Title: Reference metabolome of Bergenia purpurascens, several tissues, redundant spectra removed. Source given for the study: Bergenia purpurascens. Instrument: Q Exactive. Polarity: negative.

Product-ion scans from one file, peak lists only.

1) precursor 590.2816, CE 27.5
61.988,100

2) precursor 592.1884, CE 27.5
61.988,100
285.040,6
284.033,1

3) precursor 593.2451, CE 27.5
285.040,100
284.032,72
255.030,59
227.035,36
229.050,12
257.045,8
256.036,7
286.043,5
533.222,4
151.004,3
187.040,3
163.004,3
401.182,3
211.040,3
107.014,2
185.061,2
213.056,2
228.039,2

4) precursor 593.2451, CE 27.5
285.040,100
284.032,72
255.030,59
227.035,36
229.050,12
257.045,8
256.036,7
286.043,5
533.222,4
151.004,3
187.040,3
163.004,3
401.182,3
211.040,3
107.014,2
185.061,2
213.056,2
228.039,2

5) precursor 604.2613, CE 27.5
61.988,100
604.253,1

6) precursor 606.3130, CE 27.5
61.988,100

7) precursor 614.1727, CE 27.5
61.988,100
301.034,1
302.039,1

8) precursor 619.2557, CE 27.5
459.182,100
533.219,87
619.256,77
518.195,44
416.164,17
473.198,16
532.209,8
460.184,8
474.205,7
534.223,6
587.233,6
415.155,4
503.171,4
519.195,3
430.184,2
431.185,2
500.186,2
458.176,2

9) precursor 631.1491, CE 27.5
191.056,100
289.033,8
85.029,6
341.109,4
192.059,2
59.014,2
93.034,2
421.074,2
71.014,2
571.129,2
87.009,1
89.024,1
127.040,1
111.045,1
400.988,1

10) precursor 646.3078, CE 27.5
61.988,100

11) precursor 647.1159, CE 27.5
467.050,100
289.974,64
191.056,52
192.006,30
192.059,17
247.964,16
425.039,15
207.030,12
407.029,12
193.061,10
263.958,8
365.018,7
290.980,7
323.008,7
468.054,5
301.974,5
353.087,5
331.984,5

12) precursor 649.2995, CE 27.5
211.134,100
183.102,77
649.305,63
169.016,28
534.275,28
433.990,27
78.960,26

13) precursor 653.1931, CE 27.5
191.056,100
343.067,45
85.030,6
192.060,3
127.040,2
93.035,2
344.071,2
169.014,2
59.014,2
87.009,1
111.045,1
173.046,1

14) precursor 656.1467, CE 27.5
593.151,100
285.040,59
284.033,50
255.030,31
61.988,18
227.035,16
229.050,7
594.156,7
257.045,4
256.036,4
286.044,3
151.004,2
163.004,2
187.040,2
185.060,2
211.040,1
107.013,1
241.050,1

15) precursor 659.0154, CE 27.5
217.003,100
59.014,67
374.992,53
359.015,36
174.992,28
201.025,17
517.004,10
343.038,2
218.006,2
192.959,2
360.018,2
157.036,2
132.982,1
375.995,1

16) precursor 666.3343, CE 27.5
61.988,100
69.265,1

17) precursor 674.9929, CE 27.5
217.003,100
374.992,71
59.014,59
174.992,32
532.981,18
359.015,11
201.025,4
517.001,2
69.091,2
375.997,2
132.982,2
218.007,2

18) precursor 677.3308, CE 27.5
211.134,100
677.330,35
447.223,18
78.959,16
152.996,9
209.119,9
183.138,6
659.354,5
59.014,5
462.028,4

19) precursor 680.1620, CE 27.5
61.988,100
260.132,64
640.875,61
78.959,60
555.416,58
86.116,54

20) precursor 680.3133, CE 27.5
61.988,100

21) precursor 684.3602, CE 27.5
211.134,100
447.223,10
183.139,5
212.137,5
253.092,4
59.014,2
623.340,2
101.024,1
429.213,1
235.082,1
448.224,1
193.123,1
71.014,1

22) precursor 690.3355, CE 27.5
61.988,100
209.118,10
171.103,4
210.122,3
225.113,2
227.129,1
172.106,1
201.113,1
71.014,1
253.092,1
226.117,1

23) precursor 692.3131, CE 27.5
61.988,100
211.134,3
660.331,2
71.014,2
171.103,2
638.324,2
169.123,2
209.118,1
212.137,1

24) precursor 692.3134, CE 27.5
61.988,100
71.014,3
211.134,3
660.333,2
171.102,2
212.138,2
638.327,1
169.124,1
209.118,1

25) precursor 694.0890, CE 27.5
631.094,100
169.014,27
125.024,24
192.006,19
193.014,18
211.024,11
207.030,11
235.024,8
234.017,7
632.098,7
123.009,6
168.007,6
124.017,5
479.083,5
249.041,3
190.027,3
271.046,2
327.072,2

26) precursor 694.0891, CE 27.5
631.094,100
125.024,31
169.014,29
632.098,15
207.030,13
193.014,13
211.025,11
234.017,11
235.025,10
192.007,8
124.016,6
168.006,5
249.041,5
190.027,4
123.009,3
165.019,3
161.024,3
206.022,3

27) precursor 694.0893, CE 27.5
631.094,100
169.014,28
125.024,24
192.006,22
193.014,19
211.025,11
234.017,10
632.099,10
207.030,9
479.079,8
235.024,7
124.017,5
168.007,5
123.009,5
249.040,3
206.022,3
271.046,3
161.025,3

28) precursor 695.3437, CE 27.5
211.134,100
61.988,95
695.339,48
185.119,33
209.118,16
447.222,15
82.954,13
227.128,8
183.139,8
623.327,8
641.355,7
212.139,7
682.143,7
59.014,7

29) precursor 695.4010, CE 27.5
209.118,100
249.186,44
227.129,10
253.093,7
59.014,5
83.050,4
210.121,3
163.113,3
71.014,2
101.024,2
165.128,2
89.024,2
250.189,2
113.024,1
80.027,1
235.082,1
445.206,1

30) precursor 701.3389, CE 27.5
209.118,100
227.129,14
116.929,11
253.093,7
83.050,5
210.121,4
163.113,4
59.014,4
701.337,3
101.024,2
211.134,2
165.128,2
171.103,2
89.024,2
197.117,2
235.081,2
71.014,1
81.034,1

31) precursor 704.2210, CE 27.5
61.988,100
59.014,4
558.192,2

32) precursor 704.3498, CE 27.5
61.988,100

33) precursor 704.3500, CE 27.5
61.988,100

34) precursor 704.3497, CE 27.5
61.988,100
211.134,3
71.014,1

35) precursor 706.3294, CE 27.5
61.988,100
674.347,6
209.118,5
183.139,4
210.122,2
184.143,1
673.345,1

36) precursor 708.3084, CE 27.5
61.988,100

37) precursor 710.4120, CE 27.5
277.217,100
171.103,88
253.093,9
278.221,7
235.082,5
59.014,4
172.106,3
513.304,3
464.932,2
113.024,2
255.234,2
154.953,2
89.024,2
57.953,1
65.882,1
367.919,1
148.878,1

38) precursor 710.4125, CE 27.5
171.103,100
277.217,54
253.092,7
407.191,6
278.221,4
710.414,4
172.106,3
78.959,2
59.014,2
71.014,2
101.024,2
127.112,2
255.232,2
201.112,1
186.114,1
89.024,1
124.001,1
366.014,1

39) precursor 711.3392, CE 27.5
209.118,100
61.988,52
711.331,50
185.118,43
211.134,37
227.129,29
445.207,9
210.121,8
447.224,8
639.335,7
96.960,7
253.092,6
421.206,5
235.081,5
59.014,4
71.014,4
163.113,4
613.325,3

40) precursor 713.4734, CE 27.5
713.473,100
677.497,3
225.161,1
89.045,1
327.759,1

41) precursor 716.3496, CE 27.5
209.118,100
227.129,14
253.093,5
210.121,5
83.050,4
163.113,4
59.014,2
445.206,2
71.014,2
165.129,2
235.082,2
101.024,2
61.988,1
125.024,1
80.027,1
113.024,1
211.134,1

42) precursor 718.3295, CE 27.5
61.988,100
209.119,4
211.134,2
197.118,1

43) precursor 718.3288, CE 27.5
61.988,100
211.134,2

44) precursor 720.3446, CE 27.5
61.988,100

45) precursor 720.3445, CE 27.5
61.988,100

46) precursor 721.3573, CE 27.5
61.988,100
78.919,70
211.134,34
212.137,16
209.119,11
71.014,9
223.134,8
150.960,8
255.234,8
475.472,7
176.001,7
85.042,7
241.120,7

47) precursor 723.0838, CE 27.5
300.999,100
298.983,51
270.988,24
299.990,10
242.993,5
450.994,5
302.002,4
191.056,4
229.014,3
283.996,2
285.004,2
723.084,2
185.025,2
214.999,2
271.993,1
123.009,1
201.019,1
244.000,1

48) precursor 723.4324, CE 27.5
209.118,100
277.217,46
227.129,10
253.093,7
210.122,6
83.050,4
278.221,4
59.014,3
163.113,3
165.128,2
71.014,2
89.024,2
101.024,2
235.082,1
113.025,1
81.034,1

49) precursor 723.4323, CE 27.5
277.217,100
209.118,86
227.129,11
253.093,10
278.221,9
235.082,6
59.014,5
210.121,5
83.050,4
71.014,3
101.024,3
163.113,3
89.025,2
161.046,1
165.129,1
113.025,1

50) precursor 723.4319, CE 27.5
209.118,100
277.217,75
227.129,13
253.093,10
278.220,5
210.121,5
59.014,5
83.050,4
163.113,4
235.082,3
71.014,3
101.024,2
165.128,2
89.024,2
113.024,1
445.206,1
80.027,1
723.429,1

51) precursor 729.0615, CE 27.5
96.960,100
631.093,4
79.957,4
169.014,1
125.025,1

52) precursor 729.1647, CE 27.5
375.069,100
191.056,39
135.045,22
179.035,20
201.017,13
161.024,13
134.038,5
189.017,5
376.072,4
567.133,3
85.029,3
192.059,3
93.035,3
133.029,3
301.000,3
353.087,2
729.166,2
87.009,2

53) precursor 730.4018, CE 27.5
61.988,100

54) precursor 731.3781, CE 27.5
277.217,100
181.087,75
731.376,34
61.988,16
59.014,14
235.082,13
199.097,12
505.073,10
613.533,8
202.033,8
419.767,7
108.900,7
244.090,7
219.843,7
203.215,7

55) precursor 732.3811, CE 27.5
209.118,100
211.134,93
61.988,24
227.129,17
253.093,8
447.223,7
183.139,6
212.137,5
210.122,5
445.207,5
59.014,4
83.050,4
71.014,3
163.113,3
101.024,2
235.081,2
89.024,2
165.129,2

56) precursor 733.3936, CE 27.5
209.118,100
251.202,85
733.392,39
227.129,21
314.707,11
327.011,11
339.730,11
61.988,11
147.039,10
87.092,10
535.134,10
114.849,9

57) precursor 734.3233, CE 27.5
61.988,100
209.118,3
210.121,1
227.129,1

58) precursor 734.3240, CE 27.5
61.988,100
209.118,1

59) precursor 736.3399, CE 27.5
61.988,100

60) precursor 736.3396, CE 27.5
61.988,100

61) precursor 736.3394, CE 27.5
61.988,100

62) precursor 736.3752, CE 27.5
61.988,100

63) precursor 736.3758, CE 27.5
61.988,100

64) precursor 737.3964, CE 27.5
209.118,100
61.988,64
227.129,15
253.093,5
210.122,4
83.050,4
163.113,4
445.209,4
59.014,3
71.014,2
235.082,2
101.024,2
165.128,2
89.025,1
80.027,1
81.035,1
113.024,1

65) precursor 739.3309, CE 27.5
61.988,100
82.954,12
209.119,10
739.327,7
653.317,5
671.326,5
207.103,4
59.014,3
635.305,3
225.114,3
227.129,2
103.015,2
211.134,2
80.965,2
163.113,2
461.203,2
78.959,1
62.985,1

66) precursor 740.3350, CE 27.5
61.988,100
69.119,1

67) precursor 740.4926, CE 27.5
61.988,100
740.493,2
680.506,2

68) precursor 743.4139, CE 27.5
78.959,100
255.233,87
209.118,76
152.996,58
211.134,29
295.226,25
277.217,21
590.657,17
83.951,16
146.839,16
543.135,15

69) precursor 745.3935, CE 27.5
61.988,100
255.233,93
197.119,63
293.213,41
78.959,36
279.234,29
116.928,27
295.228,24
205.983,20
152.996,17

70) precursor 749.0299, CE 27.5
116.929,100
631.093,50
125.024,14
99.926,14
169.014,13
300.999,9
694.997,7
207.030,7
193.014,5
211.025,5
234.016,4
235.025,4
632.095,4
192.006,4
117.929,3
168.006,2
249.040,2
124.017,2

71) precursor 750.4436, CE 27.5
211.134,100
277.217,53
447.223,12
253.093,7
212.137,6
278.220,4
183.138,3
235.082,2
429.213,2
71.014,1
59.014,1
89.024,1
448.227,1
113.024,1
707.438,1
193.123,1

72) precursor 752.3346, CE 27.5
61.988,100

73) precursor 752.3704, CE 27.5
61.988,100

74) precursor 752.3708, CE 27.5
61.988,100
